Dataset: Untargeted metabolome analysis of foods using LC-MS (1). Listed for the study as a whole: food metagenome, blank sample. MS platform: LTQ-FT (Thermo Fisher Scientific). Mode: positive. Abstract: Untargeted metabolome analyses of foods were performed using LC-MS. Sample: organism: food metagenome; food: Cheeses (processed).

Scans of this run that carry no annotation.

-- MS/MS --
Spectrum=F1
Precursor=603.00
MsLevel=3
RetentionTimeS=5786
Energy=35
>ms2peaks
(264.3827 100),
(265.3678 99),
(339.1964 38),
(529.6082 35),
(218.2247 34),
(322.4410 32),
(266.2312 26),
(511.8758 24),
(337.0627 24),
(250.0945 22),
(267.3765 21),
(238.3686 21),
(509.1779 19),
(173.1760 18)

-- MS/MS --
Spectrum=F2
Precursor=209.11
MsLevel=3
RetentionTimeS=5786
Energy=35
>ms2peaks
(191.1306 100),
(135.0618 8),
(95.0042 5),
(108.9709 4),
(149.1693 4),
(137.0869 3),
(121.0585 3),
(80.9269 3),
(151.1516 2),
(96.8838 2),
(110.9985 2),
(125.0835 2),
(123.0347 2),
(98.7948 2)

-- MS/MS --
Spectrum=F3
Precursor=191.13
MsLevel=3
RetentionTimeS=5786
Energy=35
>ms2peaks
(135.0846 100),
(149.0298 69),
(121.0225 47),
(106.9367 19),
(109.0319 19),
(95.0117 19),
(163.0588 11),
(81.0740 9),
(123.0368 5),
(96.9747 4),
(92.9975 3),
(82.8757 3),
(66.9246 1),
(69.0546 1)

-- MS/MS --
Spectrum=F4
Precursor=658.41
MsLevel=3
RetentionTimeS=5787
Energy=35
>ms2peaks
(599.4478 100),
(475.6968 93),
(489.3690 44),
(474.7202 16),
(565.1387 9)

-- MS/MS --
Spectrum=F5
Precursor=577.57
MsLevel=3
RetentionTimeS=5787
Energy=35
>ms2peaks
(264.3268 100),
(240.3627 76),
(521.5731 64),
(247.2719 45),
(503.6202 44),
(313.4087 40),
(263.4060 39),
(265.5594 31),
(373.3708 23),
(237.0662 21),
(314.2295 21),
(311.3958 20),
(239.2070 19),
(320.3526 17)

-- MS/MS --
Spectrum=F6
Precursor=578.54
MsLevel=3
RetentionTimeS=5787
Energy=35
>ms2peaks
(265.0815 100),
(192.9549 89),
(263.3951 68),
(321.4242 57),
(175.1076 55),
(186.3238 48),
(374.1705 35),
(295.4097 28),
(264.1501 24),
(313.0339 23),
(503.5062 22),
(280.4259 18)

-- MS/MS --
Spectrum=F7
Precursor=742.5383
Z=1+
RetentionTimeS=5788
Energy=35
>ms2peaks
(603.5657 100),
(602.5761 56),
(601.7992 13)

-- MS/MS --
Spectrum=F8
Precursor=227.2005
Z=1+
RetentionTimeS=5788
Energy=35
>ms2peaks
(209.1301 100),
(191.1304 26),
(142.9530 5),
(157.0564 4),
(171.0707 4),
(128.9471 3),
(185.1861 1),
(135.1190 1)

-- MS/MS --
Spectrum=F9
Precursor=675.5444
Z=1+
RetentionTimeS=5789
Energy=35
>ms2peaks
(657.4947 100),
(658.4592 5),
(598.0633 4),
(492.0438 3),
(534.6057 2),
(540.0852 2),
(419.2773 2)

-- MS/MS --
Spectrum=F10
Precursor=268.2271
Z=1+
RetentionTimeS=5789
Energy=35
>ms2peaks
(227.0192 100),
(212.1651 90),
(250.1686 86),
(252.8941 62),
(195.2229 46),
(135.8580 38),
(189.9748 36),
(151.0116 25),
(202.9088 24),
(150.1771 17)

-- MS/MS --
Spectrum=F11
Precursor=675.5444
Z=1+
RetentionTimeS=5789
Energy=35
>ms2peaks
(658.5545 100),
(659.5739 70),
(536.1025 9),
(560.2893 7),
(494.9943 6),
(250.2540 6),
(605.3663 6),
(592.4134 6),
(473.1356 5),
(342.3110 5),
(599.4673 4),
(474.2812 4),
(600.6580 4),
(331.2003 3)

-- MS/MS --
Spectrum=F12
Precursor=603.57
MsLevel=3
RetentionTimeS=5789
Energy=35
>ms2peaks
(265.3994 100),
(529.8015 53),
(263.2492 52),
(320.4193 45),
(264.4548 39),
(528.3876 34),
(191.1509 29),
(247.2997 27),
(321.3887 25),
(177.2776 23),
(283.5708 21),
(318.9160 19),
(279.1440 18),
(319.5196 18)

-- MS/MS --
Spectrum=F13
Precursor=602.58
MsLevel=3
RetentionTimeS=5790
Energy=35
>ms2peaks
(265.2600 100),
(528.5872 52),
(183.0568 37),
(204.9526 34),
(500.8472 29),
(529.6102 28),
(263.3580 23),
(246.3214 20),
(191.2408 16),
(270.8597 14),
(320.4291 9)

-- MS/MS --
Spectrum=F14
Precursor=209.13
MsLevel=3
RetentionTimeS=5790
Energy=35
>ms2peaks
(191.1049 100),
(135.0950 8),
(149.0867 6),
(108.9837 5),
(94.9982 3),
(137.0665 3),
(121.0792 3),
(125.0084 2),
(123.0294 2),
(110.9110 2),
(139.1258 2),
(80.9036 2),
(153.0002 1),
(107.0466 1)

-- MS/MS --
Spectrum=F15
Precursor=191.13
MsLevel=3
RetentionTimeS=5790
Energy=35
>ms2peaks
(149.0500 100),
(135.1234 85),
(121.0777 53),
(94.9863 20),
(109.0138 18),
(163.0007 13),
(123.1478 9),
(110.3003 6),
(106.9010 5),
(96.9641 5),
(80.9950 4),
(82.9690 4),
(70.9172 3),
(111.1202 2)

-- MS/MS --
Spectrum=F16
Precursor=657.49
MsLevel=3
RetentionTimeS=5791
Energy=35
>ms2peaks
(598.2932 100),
(474.4426 45),
(488.5655 5),
(264.0233 5),
(626.7000 5),
(278.5961 3),
(638.5714 2),
(599.0287 2)

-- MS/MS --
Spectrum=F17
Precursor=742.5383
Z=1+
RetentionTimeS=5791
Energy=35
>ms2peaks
(603.6442 100),
(602.5960 22),
(601.5461 9)

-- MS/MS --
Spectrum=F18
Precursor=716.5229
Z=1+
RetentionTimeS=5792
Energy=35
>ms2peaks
(576.4345 100),
(577.5090 17)

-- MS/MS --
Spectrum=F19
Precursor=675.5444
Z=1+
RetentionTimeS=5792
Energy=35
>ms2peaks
(657.5188 100),
(658.4789 64),
(265.1086 3),
(573.2228 2),
(475.6680 2),
(372.0055 1),
(493.8571 1)

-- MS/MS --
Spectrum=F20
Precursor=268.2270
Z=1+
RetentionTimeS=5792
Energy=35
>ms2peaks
(226.0145 100),
(250.0728 88),
(209.2375 60),
(193.9059 29),
(112.0771 11)

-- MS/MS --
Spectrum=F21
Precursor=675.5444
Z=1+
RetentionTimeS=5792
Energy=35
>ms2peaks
(659.5730 100),
(658.4932 32),
(519.9070 26),
(561.4254 18),
(633.3952 13),
(596.4411 9),
(647.8704 8),
(572.9800 7),
(375.4423 7),
(551.6111 7),
(614.5275 6),
(534.4391 6),
(417.2366 5),
(605.2188 4)

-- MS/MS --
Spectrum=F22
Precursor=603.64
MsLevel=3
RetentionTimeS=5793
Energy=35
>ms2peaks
(265.2935 100),
(266.1927 75),
(264.4197 71),
(529.7087 62),
(263.3651 52),
(339.4380 39),
(320.4184 37),
(247.5577 33),
(216.2529 31),
(321.7454 29),
(267.3559 27),
(285.8419 19),
(323.2357 17),
(228.1724 14)

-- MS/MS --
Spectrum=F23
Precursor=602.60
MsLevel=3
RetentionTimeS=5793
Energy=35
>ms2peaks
(528.8505 100),
(316.9043 57),
(301.6060 52),
(529.5286 44),
(320.6317 41),
(265.2841 38),
(173.0502 31),
(266.1722 28),
(340.2626 26),
(248.1205 26),
(511.0309 23),
(268.4489 22),
(209.1098 21),
(372.3207 14)

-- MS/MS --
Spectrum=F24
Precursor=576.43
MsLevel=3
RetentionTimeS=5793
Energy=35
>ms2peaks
(320.4440 100),
(263.1993 65),
(319.3732 59),
(240.1510 43),
(239.1526 36),
(502.8074 24),
(264.3687 23),
(189.0456 22),
(201.2276 19),
(321.3181 18),
(186.2145 17),
(519.4858 14),
(215.1044 13),
(238.3942 13)

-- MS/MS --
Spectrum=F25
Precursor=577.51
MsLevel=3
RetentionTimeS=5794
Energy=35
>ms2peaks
(320.1647 100),
(263.2995 90),
(502.6118 88),
(239.2220 78),
(264.1548 56),
(319.3686 39),
(246.2319 38),
(520.6431 34),
(163.0121 30),
(240.2256 26),
(176.1053 25),
(321.3515 24),
(245.1857 23),
(247.0682 22)

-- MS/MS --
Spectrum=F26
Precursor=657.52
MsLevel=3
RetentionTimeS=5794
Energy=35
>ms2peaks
(598.3544 100),
(474.5093 94),
(312.8194 31)

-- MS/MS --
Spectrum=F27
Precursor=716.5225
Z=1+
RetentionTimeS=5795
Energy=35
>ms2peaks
(576.4683 100),
(577.5963 14)

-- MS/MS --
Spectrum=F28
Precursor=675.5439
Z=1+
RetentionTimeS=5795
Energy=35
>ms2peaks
(659.5046 100),
(658.3974 15),
(589.5386 12),
(536.1395 10),
(599.7520 6),
(657.6295 6),
(360.3286 5),
(618.5539 4),
(331.0795 4),
(420.1203 4),
(574.0636 4),
(419.0865 4),
(516.5166 3),
(363.4496 3)

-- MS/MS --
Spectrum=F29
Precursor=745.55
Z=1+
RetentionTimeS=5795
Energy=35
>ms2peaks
(604.5889 100),
(603.7220 29),
(602.6374 18),
(601.3353 2)

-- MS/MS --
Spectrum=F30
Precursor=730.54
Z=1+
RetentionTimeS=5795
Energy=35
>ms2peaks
(589.5457 100),
(575.5336 4),
(579.8123 1)
